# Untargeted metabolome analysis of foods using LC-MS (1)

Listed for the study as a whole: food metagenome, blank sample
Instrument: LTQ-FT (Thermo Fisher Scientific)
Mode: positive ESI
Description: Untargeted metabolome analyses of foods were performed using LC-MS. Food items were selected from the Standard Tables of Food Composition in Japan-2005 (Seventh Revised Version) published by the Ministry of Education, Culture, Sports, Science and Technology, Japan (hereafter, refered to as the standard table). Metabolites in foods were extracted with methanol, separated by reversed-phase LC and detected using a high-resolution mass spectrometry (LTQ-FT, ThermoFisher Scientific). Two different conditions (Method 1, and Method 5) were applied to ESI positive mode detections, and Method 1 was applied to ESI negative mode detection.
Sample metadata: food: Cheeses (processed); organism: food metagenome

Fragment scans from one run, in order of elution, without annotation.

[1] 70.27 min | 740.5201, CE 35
over 33%: m/z 599.5574

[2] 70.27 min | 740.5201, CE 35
over 33%: m/z 600.6313
8 to 33%: m/z 599.7817

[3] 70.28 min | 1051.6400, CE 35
over 33%: m/z 886.4620
8 to 33%: m/z 695.6954	735.6354	778.4125	884.3396	968.5029	1006.1403	1014.8364	1033.0552	1034.4852

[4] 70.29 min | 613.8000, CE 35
over 33%: m/z 499.1607	531.4905	582.4720	595.4843	596.3962	597.3676
8 to 33%: m/z 181.0742	407.3631	492.3495	553.3090

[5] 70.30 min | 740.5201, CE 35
over 33%: m/z 599.4882

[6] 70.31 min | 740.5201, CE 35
over 33%: m/z 599.7027	600.6290

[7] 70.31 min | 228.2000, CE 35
over 33%: m/z 175.1823	193.1937	210.2411	211.0726

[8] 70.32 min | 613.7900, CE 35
over 33%: m/z 205.1512	326.2844	444.4454	517.3751
8 to 33%: m/z 499.4335	515.5873	526.5220	528.5169	577.2518

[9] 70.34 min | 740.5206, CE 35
over 33%: m/z 599.5319

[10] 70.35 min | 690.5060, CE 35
over 33%: m/z 549.5717
up to 8%: m/z 472.3657

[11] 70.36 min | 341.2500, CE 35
over 33%: m/z 323.3005

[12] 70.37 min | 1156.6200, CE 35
over 33%: m/z 1050.9785	1127.1643
8 to 33%: m/z 331.9539	454.9402	740.5593	810.3110	821.4783	1053.6604	1068.6658	1139.5558

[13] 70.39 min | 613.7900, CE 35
over 33%: m/z 335.4062	453.4317	557.3702	569.3974	581.6562	595.2764	596.4775
8 to 33%: m/z 267.1393	309.8679	374.2994

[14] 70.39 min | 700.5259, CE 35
over 33%: m/z 364.3494	365.3800
8 to 33%: m/z 337.4075	682.6707	683.8894	691.7535
up to 8%: m/z 665.6270

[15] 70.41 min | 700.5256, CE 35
over 33%: m/z 364.3591
8 to 33%: m/z 337.2969
up to 8%: m/z 682.7493

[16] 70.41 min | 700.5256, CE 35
over 33%: m/z 364.3509
8 to 33%: m/z 267.2892	337.3762	683.6100
up to 8%: m/z 338.2565	560.5679	679.7277	682.7812	684.3208

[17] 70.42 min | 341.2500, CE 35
over 33%: m/z 323.3068
up to 8%: m/z 329.8179

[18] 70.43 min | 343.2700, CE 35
over 33%: m/z 325.3666

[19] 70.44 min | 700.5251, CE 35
over 33%: m/z 364.3486
8 to 33%: m/z 266.2905	337.2591
up to 8%: m/z 682.4049

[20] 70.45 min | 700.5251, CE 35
over 33%: m/z 337.4108	364.3636	365.3729
8 to 33%: m/z 683.4804
up to 8%: m/z 362.1786	682.3033

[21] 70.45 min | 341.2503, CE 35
over 33%: m/z 325.2383

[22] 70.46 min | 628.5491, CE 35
over 33%: m/z 355.3688	383.2957	523.5755
8 to 33%: m/z 475.3853	526.3867	610.2579	611.4091
up to 8%: m/z 243.0252	553.9349	603.1250

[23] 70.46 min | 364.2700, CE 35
over 33%: m/z 287.3104	346.2659
8 to 33%: m/z 107.1215	109.1091	250.7580	267.1709	275.1007	314.2197	333.3045
up to 8%: m/z 248.0669

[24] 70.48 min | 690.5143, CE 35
over 33%: m/z 549.5685
up to 8%: m/z 580.3546	672.3819

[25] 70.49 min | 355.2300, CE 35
over 33%: m/z 337.1721
8 to 33%: m/z 313.9482
up to 8%: m/z 313.2516

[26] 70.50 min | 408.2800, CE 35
over 33%: m/z 153.1082	341.4137	384.9424	390.3698	391.3604
8 to 33%: m/z 156.9700	336.9275	350.2601	364.0136	372.8090

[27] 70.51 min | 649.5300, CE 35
over 33%: m/z 183.9836	631.1074	631.8004	634.7759
8 to 33%: m/z 312.1862	464.4637	508.7391	563.3466	565.2783	587.6053

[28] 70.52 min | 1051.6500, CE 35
over 33%: m/z 545.2694	778.7040	864.1193	880.6099	901.5807	941.6143	1015.0513
8 to 33%: m/z 328.1675	872.5409	1015.8062

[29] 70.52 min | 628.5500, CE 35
over 33%: m/z 355.3418	383.3597	523.4172
8 to 33%: m/z 551.6750	553.6371	588.8502	589.4658	610.7346	611.4528	619.0535

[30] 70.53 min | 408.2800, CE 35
over 33%: m/z 390.3722
8 to 33%: m/z 243.1047	299.8123	337.3443	341.3437	359.0915	372.8212	391.1671	399.0310
up to 8%: m/z 377.0422

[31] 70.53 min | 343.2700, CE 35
over 33%: m/z 325.3380

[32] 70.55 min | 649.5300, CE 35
over 33%: m/z 184.0050
8 to 33%: m/z 253.0143	464.4964	510.7055	526.9808	563.3177	587.6164	610.8373	631.5196	639.3434

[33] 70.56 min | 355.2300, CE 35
over 33%: m/z 337.3837
8 to 33%: m/z 210.9187	319.3111	336.7689
up to 8%: m/z 296.8829

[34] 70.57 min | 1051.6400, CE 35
over 33%: m/z 992.4155	1022.1644	1025.5115	1026.5811
8 to 33%: m/z 456.4047	592.6534	1017.0536	1029.2913	1032.9290	1034.1775

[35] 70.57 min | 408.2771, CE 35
over 33%: m/z 390.4010	391.3499
8 to 33%: m/z 183.1495	261.0494	291.1567	302.9662	337.3753	341.1979	372.3780	399.8689

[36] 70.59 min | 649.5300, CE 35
over 33%: m/z 184.1099	631.8394
8 to 33%: m/z 475.1757	488.3636	507.4656	508.5758	521.3731	585.5848	588.4844	612.8004

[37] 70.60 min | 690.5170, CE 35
over 33%: m/z 549.5329
8 to 33%: m/z 665.2524
up to 8%: m/z 588.3114	672.0383	672.7469

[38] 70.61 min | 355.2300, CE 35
over 33%: m/z 313.7804	337.2370
up to 8%: m/z 210.9839	319.1745	331.7531	336.1978

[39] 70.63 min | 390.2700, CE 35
over 33%: m/z 341.3068	355.2087
8 to 33%: m/z 372.4335	373.2140
up to 8%: m/z 195.2374	273.1000	290.7873	345.1014	352.1916

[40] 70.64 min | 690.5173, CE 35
over 33%: m/z 549.4672
8 to 33%: m/z 673.1249
up to 8%: m/z 536.0480	619.4598

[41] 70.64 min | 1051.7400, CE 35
over 33%: m/z 326.2501	679.7252	792.9851	957.3914	1013.3524
8 to 33%: m/z 722.5409	1003.4097

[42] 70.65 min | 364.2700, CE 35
over 33%: m/z 139.0147	171.0248	235.8329	285.2028	294.6871	314.7901	316.1669	321.1877	325.3763	346.3283

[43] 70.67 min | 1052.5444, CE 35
over 33%: m/z 735.4257	887.4921
8 to 33%: m/z 552.4092	570.5302	788.4062	806.3824	989.4883	1038.6527
up to 8%: m/z 491.2896	916.3030

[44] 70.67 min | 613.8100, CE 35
over 33%: m/z 437.2982	461.9339	492.2404	497.3224	531.1779	553.4144	577.0065	591.4506	595.2591	596.3889

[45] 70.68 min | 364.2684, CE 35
over 33%: m/z 119.0598	287.2240	295.2406	310.3145	345.6793	346.3078	347.3562
8 to 33%: m/z 135.1609	185.1350	277.0391

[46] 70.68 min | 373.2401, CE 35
over 33%: m/z 355.2505
8 to 33%: m/z 265.1832	279.2197	309.0025	352.1511	356.0918	367.2933
up to 8%: m/z 240.1686	327.0882	352.8571

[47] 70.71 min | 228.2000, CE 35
over 33%: m/z 175.1719	193.1564	210.1790	211.0560
up to 8%: m/z 151.1112

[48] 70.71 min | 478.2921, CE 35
over 33%: m/z 337.2719
8 to 33%: m/z 460.1490

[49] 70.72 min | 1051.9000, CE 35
over 33%: m/z 880.6311	945.0284	1009.7927
8 to 33%: m/z 882.7368	923.5405	1026.6406

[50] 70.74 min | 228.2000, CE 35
over 33%: m/z 175.0570	193.1520	210.1622	211.0363
up to 8%: m/z 70.8797

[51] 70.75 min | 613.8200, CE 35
over 33%: m/z 517.0006	524.4385	530.7196	577.4026	595.3394	596.4521
8 to 33%: m/z 327.1773	424.8356	522.0085	542.3304

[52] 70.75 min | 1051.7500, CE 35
over 33%: m/z 898.7505	936.9011	938.2081	1015.5068	1031.3119

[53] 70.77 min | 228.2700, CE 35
over 33%: m/z 175.1252	193.0971	210.1738	211.0983
up to 8%: m/z 85.0130

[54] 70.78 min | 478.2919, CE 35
over 33%: m/z 337.2968
up to 8%: m/z 460.4115

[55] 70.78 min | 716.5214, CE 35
over 33%: m/z 574.9592	575.6271
up to 8%: m/z 415.2491	571.3770	595.3477	690.4476	698.3572	699.3199

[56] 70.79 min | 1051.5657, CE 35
over 33%: m/z 735.3788	806.2634	887.3994
8 to 33%: m/z 491.4731	710.3703	788.5747	984.6938	1018.6812
up to 8%: m/z 443.1750	988.8347

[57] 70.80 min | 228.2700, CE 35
over 33%: m/z 175.0743	193.1642	210.2254	211.1478
8 to 33%: m/z 70.9597

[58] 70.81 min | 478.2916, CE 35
over 33%: m/z 337.3630
up to 8%: m/z 460.1498

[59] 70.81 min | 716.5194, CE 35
over 33%: m/z 575.4810
up to 8%: m/z 574.4393	576.0923	707.4269

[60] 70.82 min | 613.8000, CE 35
over 33%: m/z 394.4393	491.2344	529.7917	530.8710	556.4521	595.5139	596.3939	599.6752
8 to 33%: m/z 348.3594	577.7383

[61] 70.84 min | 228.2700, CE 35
over 33%: m/z 175.0933	193.1575	210.2462	211.1498
8 to 33%: m/z 71.0183	84.8809
up to 8%: m/z 151.1405

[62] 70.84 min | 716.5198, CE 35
over 33%: m/z 575.6331
8 to 33%: m/z 574.8823	698.7153	699.5645
up to 8%: m/z 614.2562	688.5695

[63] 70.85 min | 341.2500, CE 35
over 33%: m/z 323.3404
8 to 33%: m/z 247.2378
up to 8%: m/z 135.0605

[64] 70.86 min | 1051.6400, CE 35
over 33%: m/z 851.1277	1000.3176	1014.3569	1039.1161
8 to 33%: m/z 742.3350	788.0203	967.7134	1033.5220	1034.1938
up to 8%: m/z 972.2925

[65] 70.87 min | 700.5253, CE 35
over 33%: m/z 364.3792
8 to 33%: m/z 337.3204
up to 8%: m/z 682.6428

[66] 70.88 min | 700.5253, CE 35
over 33%: m/z 364.3193	365.4081
8 to 33%: m/z 337.2388	338.3163	682.9549
up to 8%: m/z 266.0842	523.5473	560.5267	683.6509

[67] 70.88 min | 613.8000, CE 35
over 33%: m/z 530.6988	590.0588	595.0865	595.7964
8 to 33%: m/z 481.3146	506.9753	517.1468	553.4507	558.1928	574.0948

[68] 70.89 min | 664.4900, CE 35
over 33%: m/z 523.4273
up to 8%: m/z 582.5115	646.3016

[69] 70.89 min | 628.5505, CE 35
over 33%: m/z 355.2744	383.2820	523.5307
8 to 33%: m/z 495.7204	589.0148	600.5524	611.2665
up to 8%: m/z 411.3747	475.4366	492.3392

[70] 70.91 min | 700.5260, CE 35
over 33%: m/z 364.3137
8 to 33%: m/z 266.2762	337.2318	682.3769

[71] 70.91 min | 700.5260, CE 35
over 33%: m/z 364.2753
8 to 33%: m/z 337.3276	338.2112	365.3274	683.8306
up to 8%: m/z 326.2951	413.2820	682.6746

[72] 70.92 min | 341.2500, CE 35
over 33%: m/z 323.2856
up to 8%: m/z 247.1576	305.2578

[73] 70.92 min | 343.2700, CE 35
over 33%: m/z 325.2849

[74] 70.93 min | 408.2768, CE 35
over 33%: m/z 390.2512
8 to 33%: m/z 318.8958	355.1616	373.2016	391.3925	399.4764
up to 8%: m/z 241.2191	259.0933	341.2331	348.3362

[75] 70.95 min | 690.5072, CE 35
over 33%: m/z 549.5842
up to 8%: m/z 646.3748

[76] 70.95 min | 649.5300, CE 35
over 33%: m/z 184.0815	631.4350
8 to 33%: m/z 211.1950	367.3314	383.9962	423.3563	508.7233	510.6060	589.3143	626.9636

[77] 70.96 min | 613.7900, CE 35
over 33%: m/z 530.8005	597.1649
8 to 33%: m/z 302.1375	382.2870	492.3080	532.1570	539.2808	568.4977	577.2722	595.5882

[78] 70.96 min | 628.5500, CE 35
over 33%: m/z 355.2423	523.5530
8 to 33%: m/z 327.3696	377.4271	504.8174
up to 8%: m/z 467.5279	607.2201

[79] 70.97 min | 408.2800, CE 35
over 33%: m/z 245.2121	309.1230
8 to 33%: m/z 160.0706	337.1409	355.4064	391.3716

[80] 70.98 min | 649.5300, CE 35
over 33%: m/z 183.9870	631.5522
8 to 33%: m/z 357.2669	435.3958	472.8332	533.7950	605.1449	630.6354	636.8691	639.8431

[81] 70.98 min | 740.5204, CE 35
over 33%: m/z 601.6133
8 to 33%: m/z 496.2800	595.2365	599.9243	600.8493
up to 8%: m/z 724.2165

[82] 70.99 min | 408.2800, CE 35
over 33%: m/z 359.0620	389.8812	390.7354	399.3217
8 to 33%: m/z 321.1766	373.3264	374.3060	379.2966	380.2177	391.4490

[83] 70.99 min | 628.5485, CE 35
over 33%: m/z 355.4366	383.3729	523.6266
8 to 33%: m/z 327.3247	475.1375	575.9209	610.4131
up to 8%: m/z 271.8306	525.3736	588.6928

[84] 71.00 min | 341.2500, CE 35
over 33%: m/z 323.2882

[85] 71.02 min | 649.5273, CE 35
over 33%: m/z 184.0578	631.2231
8 to 33%: m/z 204.2428	343.3177	508.3803	531.3148	566.0635	567.5412	582.3895	599.0778

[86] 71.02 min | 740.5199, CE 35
over 33%: m/z 601.6201
8 to 33%: m/z 600.7073
up to 8%: m/z 468.4983	496.3577	547.4141	588.2244	595.3808	599.6537

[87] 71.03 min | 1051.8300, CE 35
over 33%: m/z 544.3486	772.7612	798.1635	840.5686	921.7815
8 to 33%: m/z 437.4908	583.5095	833.8237	1000.6936	1008.9342

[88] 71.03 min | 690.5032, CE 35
over 33%: m/z 549.4694
up to 8%: m/z 550.0777	641.9107	672.7061

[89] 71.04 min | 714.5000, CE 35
over 33%: m/z 573.5659

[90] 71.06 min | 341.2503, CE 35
over 33%: m/z 325.2651

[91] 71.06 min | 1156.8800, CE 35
over 33%: m/z 567.5618	906.8606	1007.8262	1133.0198
8 to 33%: m/z 594.5062	716.2780	942.1769	1105.3728	1106.0328	1130.6821

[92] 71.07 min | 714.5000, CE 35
over 33%: m/z 573.6264
up to 8%: m/z 641.7583	670.8792

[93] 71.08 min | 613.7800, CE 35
over 33%: m/z 352.6855	493.0754	565.2984	571.9323	595.4063	596.3635
8 to 33%: m/z 317.1860	465.6841	524.1199	574.9661

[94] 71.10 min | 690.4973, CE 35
over 33%: m/z 549.5707

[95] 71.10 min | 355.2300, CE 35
over 33%: m/z 337.3674
8 to 33%: m/z 313.2382	313.8604
up to 8%: m/z 211.0874	261.0967	267.1340	309.0227	319.3690	331.7405

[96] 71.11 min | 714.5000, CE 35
over 33%: m/z 573.5246
up to 8%: m/z 351.3314	706.5235

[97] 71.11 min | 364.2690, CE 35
over 33%: m/z 120.8757	143.1595	183.1663	203.0680	260.2679	264.7449	293.1784	306.1382	345.8845
8 to 33%: m/z 295.3478

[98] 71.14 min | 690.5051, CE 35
over 33%: m/z 549.6807
8 to 33%: m/z 549.0238	672.3420

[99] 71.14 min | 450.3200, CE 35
over 33%: m/z 414.3271	432.2282
8 to 33%: m/z 357.4153

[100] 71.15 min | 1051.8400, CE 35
over 33%: m/z 778.2748	812.2936	869.2911	920.2875	1016.8684	1020.3423	1033.6531	1035.8781
8 to 33%: m/z 540.2016	691.0959

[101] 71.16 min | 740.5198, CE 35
over 33%: m/z 599.5756

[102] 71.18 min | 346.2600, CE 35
over 33%: m/z 275.1476	293.0533	328.3694
8 to 33%: m/z 127.1039	212.9039	235.0713	279.3254	297.2371	300.0994	329.2599

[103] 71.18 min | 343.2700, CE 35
over 33%: m/z 325.2241

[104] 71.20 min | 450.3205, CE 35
over 33%: m/z 414.3136	432.2055
up to 8%: m/z 357.2910

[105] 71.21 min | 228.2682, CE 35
over 33%: m/z 175.1190	193.2478	210.1494	211.1076
8 to 33%: m/z 70.9684	84.8758	186.9615
up to 8%: m/z 98.9884	133.1357	199.9826

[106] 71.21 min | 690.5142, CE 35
over 33%: m/z 549.4547

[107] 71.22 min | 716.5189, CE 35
over 33%: m/z 575.5654
8 to 33%: m/z 574.3555

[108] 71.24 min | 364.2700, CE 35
over 33%: m/z 346.2133
8 to 33%: m/z 162.9887	213.1472	315.1125	323.0377	347.2141
up to 8%: m/z 167.1068	243.0103	244.8949	320.2433

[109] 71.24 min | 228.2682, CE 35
over 33%: m/z 193.1222	210.1280	211.0422
8 to 33%: m/z 70.9499	84.9418	175.1801	186.9460	200.1125
up to 8%: m/z 99.0123	215.9648

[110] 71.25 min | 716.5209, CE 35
over 33%: m/z 575.5364
up to 8%: m/z 515.6854	554.9445	574.5013	688.1933	691.7802	699.5745

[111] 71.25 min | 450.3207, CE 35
over 33%: m/z 415.4512	432.3885	433.3915
8 to 33%: m/z 414.6985
up to 8%: m/z 357.3944	358.3635

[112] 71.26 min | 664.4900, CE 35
over 33%: m/z 523.5333
8 to 33%: m/z 646.3599
up to 8%: m/z 331.3255	620.4321

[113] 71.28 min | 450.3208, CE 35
over 33%: m/z 415.3741	433.2989
up to 8%: m/z 357.2322

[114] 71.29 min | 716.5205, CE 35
over 33%: m/z 575.5851
8 to 33%: m/z 574.3781	698.7706
up to 8%: m/z 707.6517

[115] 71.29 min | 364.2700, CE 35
over 33%: m/z 266.3287	346.1652	347.1600
8 to 33%: m/z 138.9231	141.0830	185.0867	231.1043	258.2296	315.2387	345.3472

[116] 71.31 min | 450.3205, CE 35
over 33%: m/z 415.3569	432.4481	433.3223
8 to 33%: m/z 357.3815	358.3610
up to 8%: m/z 309.1079

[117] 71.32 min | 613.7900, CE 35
over 33%: m/z 403.1880	595.1978	599.2202
8 to 33%: m/z 449.6815	501.3535	524.0638	532.4623	552.2332	588.8560	596.2512

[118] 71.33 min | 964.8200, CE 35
over 33%: m/z 931.5521	950.1208
8 to 33%: m/z 744.4348	788.8581	876.8750	901.9527	907.6028	908.3494	921.6429	951.5383
